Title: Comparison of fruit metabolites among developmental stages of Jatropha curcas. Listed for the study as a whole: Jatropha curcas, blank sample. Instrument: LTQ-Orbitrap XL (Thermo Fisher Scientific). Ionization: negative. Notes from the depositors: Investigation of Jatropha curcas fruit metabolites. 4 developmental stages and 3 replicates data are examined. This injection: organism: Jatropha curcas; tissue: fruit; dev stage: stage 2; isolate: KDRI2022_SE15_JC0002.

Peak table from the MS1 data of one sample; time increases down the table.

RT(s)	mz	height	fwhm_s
1057	343.066	1.4e5	17
1057	735.067	1.3e5	12
1057	247.035	1.1e5	14
1059	395.191	9.8e5	9
1059	1133.302	2.6e5	9
1059	233.103	2.4e5	10
1059	807.218	1.5e5	9
1059	1154.086	1.5e5	51
1061	672.243	6.6e5	9
1061	581.149	3.8e5	10
1061	193.035	2.7e5	206
1061	503.197	2.7e5	9
1061	399.024	2.2e5	59
1061	673.327	2.1e5	7
1061	543.103	1.9e5	9
1061	387.129	1.9e5	9
1061	299.077	1.7e5	9
1061	819.218	1.6e5	9
1061	401.108	1.5e5	7
1061	401.021	1.4e5	54
1061	545.100	1.2e5	7
1061	1153.461	1.2e5	9
1061	386.129	1.2e5	7
1063	647.124	2.0e5	9
1063	475.144	1.9e5	9
1063	467.176	1.8e5	7
1063	232.119	1.7e5	9
1063	223.046	1.6e5	50
1063	112.986	1.2e5	30
1064	609.144	2.5e5	9
1064	787.098	1.4e5	16
1064	323.098	1.3e5	12
1064	699.103	1.2e5	35
1066	492.035	4.3e5	23
1066	492.143	2.6e5	11
1066	654.040	1.7e5	12
1066	318.109	1.3e5	7
1066	403.040	1.2e5	7
1068	330.166	4.4e5	9
1068	465.103	3.2e5	9
1068	557.020	1.3e5	12
1070	1151.067	3.7e5	12
1070	575.030	2.7e5	12
1070	728.269	1.4e5	12
1070	483.030	1.0e5	16
1071	566.025	2.4e5	12
1071	593.150	2.2e5	9
1073	538.185	2.0e5	9
1073	431.118	1.7e5	9
1073	526.155	1.4e5	9
1073	513.051	1.4e5	9
1075	706.576	7.8e5	9
1075	829.072	3.4e5	26
1075	743.202	2.7e5	14
1075	582.037	1.3e5	26
1077	682.096	4.4e5	24
1077	611.160	2.9e5	7
1077	347.007	2.4e5	10
1077	389.144	2.0e5	9
1077	769.124	2.0e5	9
1077	1414.161	1.4e5	7
1078	642.232	8.1e5	9
1078	587.254	7.2e5	7
1078	491.045	4.3e5	14
1078	473.186	3.3e5	9
1078	513.092	2.6e5	9
1078	329.100	2.2e5	9
1078	356.119	1.5e5	7
1078	339.129	1.2e5	9
1080	541.053	4.0e5	7
1080	564.056	3.7e5	9
1080	943.197	2.9e5	7
1080	1083.114	2.2e5	9
1080	998.175	2.0e5	12
1082	645.071	2.1e5	14
1082	627.155	2.0e5	10
1082	765.186	1.6e5	9
1084	401.108	2.5e5	9
1084	559.223	1.7e5	10
1085	984.195	2.7e5	9
1085	395.191	2.2e5	9
1085	855.056	1.7e5	9
1085	830.075	1.6e5	28
1085	285.061	1.0e5	9
1087	950.088	4.1e5	12
1087	671.064	4.0e5	9
1087	589.118	3.5e5	22
1087	341.087	1.1e5	15
1089	732.062	3.4e5	18
1089	461.165	2.5e5	8
1089	623.124	2.3e5	12
1089	773.227	2.0e5	15
1089	793.185	1.6e5	8
1089	1135.073	1.4e5	19
1089	445.097	1.1e5	12
1091	1053.067	1.7e5	13
1091	576.038	1.6e5	22
1092	581.129	2.7e5	13
1092	417.139	2.5e5	8
1092	199.061	1.8e5	12
